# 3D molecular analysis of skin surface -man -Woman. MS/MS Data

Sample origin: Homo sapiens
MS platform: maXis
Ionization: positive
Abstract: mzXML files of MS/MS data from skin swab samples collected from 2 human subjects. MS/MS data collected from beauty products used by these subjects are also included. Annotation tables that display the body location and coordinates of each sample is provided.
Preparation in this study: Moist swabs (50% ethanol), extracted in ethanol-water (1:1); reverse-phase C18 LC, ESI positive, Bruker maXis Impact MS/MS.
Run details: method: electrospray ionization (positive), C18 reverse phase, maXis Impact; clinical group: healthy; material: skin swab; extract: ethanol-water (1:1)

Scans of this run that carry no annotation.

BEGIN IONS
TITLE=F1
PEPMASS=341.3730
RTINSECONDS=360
296.289 100
339.275 91
282.285 77
339.174 71
274.980 66
297.310 62
310.295 62
145.097 57
233.227 57
299.158 54
317.065 51
128.961 50
286.147 50
138.085 49
332.094 49
197.189 44
191.092 42
217.935 42
283.731 42
278.875 41
339.200 41
137.058 38
290.160 38
322.235 35
331.097 32
249.997 26
248.147 25
END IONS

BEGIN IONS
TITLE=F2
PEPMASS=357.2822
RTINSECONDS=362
296.293 100
338.345 77
355.367 59
196.173 43
159.069 42
111.077 38
264.243 36
256.230 34
321.275 34
133.071 33
339.333 33
342.068 33
109.101 32
252.226 32
269.242 32
355.147 32
355.237 32
298.291 31
317.175 30
340.285 30
355.280 30
259.849 29
297.306 29
337.271 29
341.160 28
149.127 27
314.184 26
316.286 26
339.255 26
341.314 25
297.140 23
355.203 23
295.869 23
85.967 22
284.231 21
119.836 20
END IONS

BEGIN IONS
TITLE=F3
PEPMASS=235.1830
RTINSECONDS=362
115.057 100
183.111 83
160.125 80
192.152 80
212.102 78
118.942 77
208.129 75
171.079 70
105.069 69
102.088 67
121.081 64
135.082 61
145.084 59
203.070 56
216.053 44
159.953 42
189.042 38
125.835 8
END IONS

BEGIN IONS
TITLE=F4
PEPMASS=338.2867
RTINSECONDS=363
263.006 100
302.156 93
145.101 90
124.082 88
130.999 88
221.131 88
237.268 84
336.227 84
334.241 83
316.116 81
278.905 78
273.985 76
295.308 72
296.301 71
312.106 71
221.152 67
168.093 65
281.206 65
301.181 65
274.153 62
279.204 62
221.045 59
249.160 55
268.270 53
333.415 53
207.060 50
171.100 48
229.073 38
240.232 38
END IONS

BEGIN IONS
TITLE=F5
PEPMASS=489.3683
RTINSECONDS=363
329.286 100
373.438 92
209.052 89
487.439 88
279.161 86
456.755 85
469.325 77
161.101 76
202.042 76
365.147 76
177.113 74
263.224 74
221.193 70
249.148 70
470.316 68
471.305 68
277.156 67
425.184 67
207.174 65
228.202 65
385.869 65
355.147 64
458.292 64
120.091 62
487.300 62
373.192 61
441.229 61
467.097 61
487.403 61
377.998 59
415.295 59
428.329 59
199.139 58
429.215 58
486.192 58
487.258 58
END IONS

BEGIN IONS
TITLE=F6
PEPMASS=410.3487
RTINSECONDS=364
315.805 100
269.190 96
277.222 94
285.269 94
132.103 92
114.092 91
131.973 87
380.831 85
386.887 85
185.080 79
341.197 79
371.165 79
380.956 79
292.715 75
322.199 74
387.174 74
403.242 74
339.255 72
213.175 70
364.026 68
353.259 66
395.261 60
297.837 58
265.273 55
350.221 53
408.349 51
END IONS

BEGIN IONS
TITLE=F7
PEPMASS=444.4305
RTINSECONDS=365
283.260 100
338.342 51
417.151 48
132.106 47
371.226 47
441.359 45
157.045 44
315.183 44
128.034 43
102.876 42
367.269 42
236.148 39
316.899 39
269.981 38
440.160 37
442.352 37
168.969 35
289.120 35
366.156 35
385.197 35
383.153 35
164.042 33
403.114 32
237.207 31
284.272 31
405.896 31
442.761 31
241.162 31
255.266 31
441.330 30
271.067 29
407.324 29
442.242 29
442.284 29
357.147 28
382.371 28
END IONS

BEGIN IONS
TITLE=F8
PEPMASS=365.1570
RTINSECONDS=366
123.077 100
256.119 93
363.257 87
175.145 82
107.086 79
282.268 79
132.092 77
327.202 77
282.335 75
173.026 74
324.977 74
315.165 72
308.219 70
309.219 69
322.314 67
303.198 64
343.170 64
157.981 59
328.405 59
363.290 59
307.200 56
305.198 49
209.121 48
317.204 34
223.169 33
331.126 10
168.887 8
END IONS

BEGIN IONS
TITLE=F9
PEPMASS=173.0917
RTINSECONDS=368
125.104 100
146.998 71
154.047 60
90.975 53
131.113 49
132.002 48
150.013 47
END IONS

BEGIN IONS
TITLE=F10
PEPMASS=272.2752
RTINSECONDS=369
255.234 100
203.008 81
236.916 78
201.042 68
256.224 67
171.118 61
128.115 56
215.054 56
254.256 56
212.215 54
270.318 54
211.207 51
157.125 50
207.209 44
205.003 39
158.973 36
268.032 22
177.108 21
END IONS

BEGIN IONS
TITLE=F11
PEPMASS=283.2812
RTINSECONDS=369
198.051 100
281.133 91
141.130 78
121.103 77
243.194 61
257.257 58
281.286 58
223.999 53
159.124 52
252.059 52
189.212 48
148.913 41
270.187 36
178.046 31
END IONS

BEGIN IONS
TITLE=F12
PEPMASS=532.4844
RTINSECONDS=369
133.087 100
529.384 87
315.165 84
371.273 81
159.142 77
239.727 75
331.909 75
115.078 73
146.100 73
267.169 71
269.252 71
443.536 71
529.288 69
492.050 68
530.302 68
382.375 67
232.131 65
189.045 64
241.153 64
520.513 64
411.246 63
529.349 61
208.084 60
361.222 60
412.247 60
443.188 60
498.289 60
121.061 59
259.125 59
283.252 59
465.808 59
530.380 57
529.990 56
END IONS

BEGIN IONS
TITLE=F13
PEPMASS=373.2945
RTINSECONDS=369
371.161 100
333.144 93
371.251 84
279.234 76
109.108 70
353.266 66
198.785 65
329.217 65
250.072 64
161.136 60
135.122 59
197.992 59
271.149 59
297.240 59
338.804 59
101.061 58
129.088 58
190.010 58
353.057 58
135.085 56
211.109 56
283.269 56
300.115 56
149.032 55
355.242 55
201.005 54
313.345 54
331.195 54
371.206 53
183.138 51
331.268 51
345.948 51
356.213 51
371.355 51
269.268 50
335.173 49
END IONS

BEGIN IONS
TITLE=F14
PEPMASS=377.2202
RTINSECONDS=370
297.240 100
298.242 16
375.258 15
337.041 11
272.055 7
377.222 6
356.059 6
175.119 6
159.117 6
197.995 6
162.136 6
339.277 6
298.167 6
179.206 5
139.111 5
267.179 5
259.151 5
338.061 5
235.986 5
272.009 5
184.098 5
211.146 5
323.226 5
339.200 4
294.164 4
297.292 4
142.937 4
337.209 4
299.253 4
242.034 4
249.076 4
341.212 4
219.135 4
262.948 4
129.034 4
357.292 4
END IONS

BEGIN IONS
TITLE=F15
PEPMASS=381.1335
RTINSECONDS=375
281.143 100
312.218 100
337.168 100
297.250 91
277.285 86
339.192 82
249.151 81
321.282 81
287.120 79
349.692 79
196.067 75
267.195 75
299.185 75
307.130 74
309.334 70
137.095 65
237.225 65
360.247 65
109.066 63
166.025 63
273.257 63
359.231 63
337.231 61
320.252 58
277.179 56
293.188 56
379.263 56
341.216 51
228.059 42
165.080 33
321.232 33
347.070 30
END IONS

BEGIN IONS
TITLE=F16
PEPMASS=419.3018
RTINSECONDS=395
417.379 100
283.264 55
416.374 52
341.237 28
298.277 25
299.172 24
139.001 20
229.209 20
346.244 19
334.168 18
236.922 17
267.205 17
374.131 17
415.251 17
417.232 17
417.448 17
342.967 16
401.226 16
239.059 16
402.966 16
284.269 15
349.265 15
380.242 15
109.105 15
113.135 15
142.065 15
288.359 15
351.183 15
397.238 15
390.803 15
405.844 15
417.289 15
175.095 14
210.234 14
281.206 14
320.206 14
END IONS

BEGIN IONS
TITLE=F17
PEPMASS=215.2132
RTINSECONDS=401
97.929 100
195.188 90
111.118 84
153.008 71
96.884 67
183.092 67
181.046 62
182.156 62
213.071 62
193.008 59
END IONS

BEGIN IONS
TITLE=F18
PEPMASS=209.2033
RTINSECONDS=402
143.146 100
191.183 96
187.121 86
135.119 78
95.940 69
134.073 69
162.118 33
END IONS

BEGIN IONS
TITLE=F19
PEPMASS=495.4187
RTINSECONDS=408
133.084 100
221.143 72
325.670 61
301.269 59
492.322 54
465.275 51
363.297 49
115.074 48
385.181 48
453.219 48
393.233 46
309.195 45
132.099 44
177.112 44
213.219 44
257.241 44
117.089 43
195.124 43
139.839 42
253.311 41
298.156 41
276.153 40
302.283 40
377.162 40
239.052 39
440.235 39
450.744 39
493.821 39
153.092 39
155.110 39
185.784 39
327.241 39
356.148 39
479.348 39
END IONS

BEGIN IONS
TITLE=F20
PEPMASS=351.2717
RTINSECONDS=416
349.192 100
349.235 64
194.236 61
263.048 61
349.266 56
294.181 55
105.072 53
266.243 49
333.288 49
137.130 46
318.279 43
150.977 42
175.129 42
144.105 41
288.278 41
332.109 41
117.937 38
160.137 38
233.218 38
234.061 37
141.078 36
246.163 36
163.845 35
331.224 35
310.828 32
331.308 32
309.132 31
317.069 31
307.151 28
308.926 26
END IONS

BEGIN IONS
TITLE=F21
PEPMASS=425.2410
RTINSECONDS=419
311.294 100
344.753 88
255.241 81
417.244 77
359.952 75
406.136 75
177.113 74
290.099 72
423.163 71
309.268 70
366.206 70
365.180 68
191.183 67
324.317 67
366.147 67
376.706 65
386.190 65
294.133 64
382.351 64
391.184 64
407.344 64
423.342 64
107.080 62
231.201 61
218.811 59
270.933 59
199.861 58
207.140 58
421.499 58
109.097 57
227.128 57
197.091 55
207.177 55
356.190 55
170.117 54
366.396 52
END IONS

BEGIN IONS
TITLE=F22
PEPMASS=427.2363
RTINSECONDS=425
310.315 100
425.292 88
425.368 71
142.946 68
331.894 67
181.791 63
309.271 61
384.338 61
422.459 61
151.099 60
311.296 57
354.322 56
161.133 52
424.322 52
425.223 52
231.053 51
359.031 51
338.192 49
113.986 48
197.128 48
199.114 48
312.310 48
327.270 48
420.171 48
396.250 46
410.289 45
232.116 44
365.250 44
192.036 43
300.163 43
347.173 43
324.328 41
374.315 41
315.009 40
227.896 39
369.231 39
END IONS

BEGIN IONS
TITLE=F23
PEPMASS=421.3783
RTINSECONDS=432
133.087 100
239.152 78
177.111 44
124.086 27
132.944 27
111.115 27
271.268 26
117.096 24
152.099 23
315.286 23
222.145 22
183.217 22
221.140 22
228.249 22
233.109 22
377.318 21
413.784 21
131.070 21
246.123 21
163.110 20
411.274 20
240.154 19
272.280 19
281.130 18
348.213 18
419.316 18
419.357 18
256.247 18
333.307 18
355.275 18
297.247 17
372.267 17
151.097 16
153.854 16
195.119 14
357.040 13
END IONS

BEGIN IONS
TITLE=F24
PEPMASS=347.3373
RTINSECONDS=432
151.095 100
333.303 36
345.363 30
150.040 29
133.084 27
201.164 25
227.240 24
241.258 22
304.698 22
251.169 21
319.156 21
267.170 20
324.189 20
311.235 19
183.206 18
302.129 17
327.242 16
111.119 14
151.967 10
320.680 8
251.260 6
END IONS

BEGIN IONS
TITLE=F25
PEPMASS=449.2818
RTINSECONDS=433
369.297 100
447.272 16
370.297 16
371.303 11
133.089 8
348.222 7
312.310 7
415.347 7
327.191 7
172.121 6
151.070 6
187.788 6
257.123 6
381.309 6
447.218 6
431.340 5
218.899 5
370.211 5
446.297 5
291.198 5
311.255 5
141.085 5
369.002 5
397.305 5
291.106 5
447.425 5
362.278 5
447.344 5
283.889 4
446.376 4
209.150 4
379.264 4
387.360 4
410.204 4
137.912 4
311.308 4
END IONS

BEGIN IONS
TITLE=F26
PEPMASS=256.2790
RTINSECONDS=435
159.114 100
197.111 98
218.049 90
239.237 88
237.142 83
150.850 78
189.998 71
199.175 71
100.075 67
116.109 62
201.185 62
210.094 62
191.081 55
208.006 53
237.225 45
END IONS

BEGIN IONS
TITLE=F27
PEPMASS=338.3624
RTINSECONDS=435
303.306 100
321.302 67
227.218 59
114.092 56
137.141 56
113.122 55
86.866 53
165.175 52
149.133 50
79.898 49
226.220 49
321.327 49
109.099 47
162.097 43
223.213 42
233.151 41
116.075 40
282.271 38
336.156 38
296.283 37
170.153 34
179.176 24
258.250 24
167.858 21
334.710 20
END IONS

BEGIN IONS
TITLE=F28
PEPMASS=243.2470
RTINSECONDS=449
139.115 100
109.097 50
241.103 49
153.067 46
115.078 45
117.102 45
131.106 45
213.134 43
201.202 43
150.142 40
201.183 38
225.215 38
101.057 37
117.003 36
173.153 35
157.118 34
103.072 34
135.119 34
191.937 33
159.140 32
103.057 30
223.213 30
227.128 30
96.901 30
154.130 29
95.086 28
206.201 25
241.170 23
154.999 12
125.152 9
END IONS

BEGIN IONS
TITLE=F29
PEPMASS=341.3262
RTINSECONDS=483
143.020 100
339.232 100
248.256 96
267.279 96
257.228 84
197.130 80
283.332 80
225.114 76
325.210 75
163.079 73
267.212 71
98.987 69
134.996 69
222.016 67
135.117 65
339.284 65
121.000 60
215.185 60
266.880 60
300.077 55
189.878 45
270.088 38
339.097 38
338.280 35
285.241 25
226.133 22
END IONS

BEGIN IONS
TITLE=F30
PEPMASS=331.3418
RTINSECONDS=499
127.149 100
141.162 90
197.228 64
255.268 64
142.166 62
113.133 55
117.091 55
97.100 54
155.177 51
87.074 37
125.126 35
313.253 34
124.957 33
89.974 32
128.153 32
198.226 31
99.121 30
213.222 29
313.306 29
257.254 27
289.151 26
139.151 24
177.229 24
111.121 23
114.096 23
256.269 22
123.119 22
291.225 20
289.249 15
156.181 13
240.063 9
END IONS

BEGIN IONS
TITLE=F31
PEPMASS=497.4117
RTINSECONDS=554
495.023 100
494.523 69
495.523 31
227.031 15
497.413 12
483.982 12
494.736 9
494.829 9
409.417 8
495.141 8
271.077 8
494.251 8
495.389 8
175.170 8
271.235 8
495.591 8
192.121 8
484.889 8
491.238 7
334.278 7
479.486 7
244.784 7
409.487 7
451.534 7
455.462 7
468.743 7
468.876 7
495.740 7
413.358 6
495.283 6
250.110 6
422.694 6
451.080 6
END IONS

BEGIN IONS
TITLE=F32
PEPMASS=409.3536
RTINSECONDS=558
271.074 100
269.108 70
345.263 58
371.361 57
158.027 54
367.325 54
203.068 48
382.194 48
407.407 48
272.075 47
271.733 45
242.166 43
340.112 43
383.658 42
98.050 41
255.248 41
289.100 41
351.750 40
273.084 37
403.971 37
304.030 35
342.174 35
373.224 35
116.037 34
135.053 33
301.809 32
163.839 30
163.015 28
367.978 28
END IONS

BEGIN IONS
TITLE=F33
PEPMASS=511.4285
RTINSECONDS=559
509.562 100
242.269 46
370.430 26
173.176 18
195.012 18
271.311 18
317.308 17
503.540 17
483.527 16
255.251 16
264.291 16
346.425 15
375.147 15
508.533 15
421.492 15
203.252 15
216.208 14
227.031 14
179.176 14
412.454 14
453.689 14
508.810 14
272.078 14
301.378 14
411.453 14
479.287 14
204.022 13
153.822 13
221.748 13
443.512 13
464.285 13
END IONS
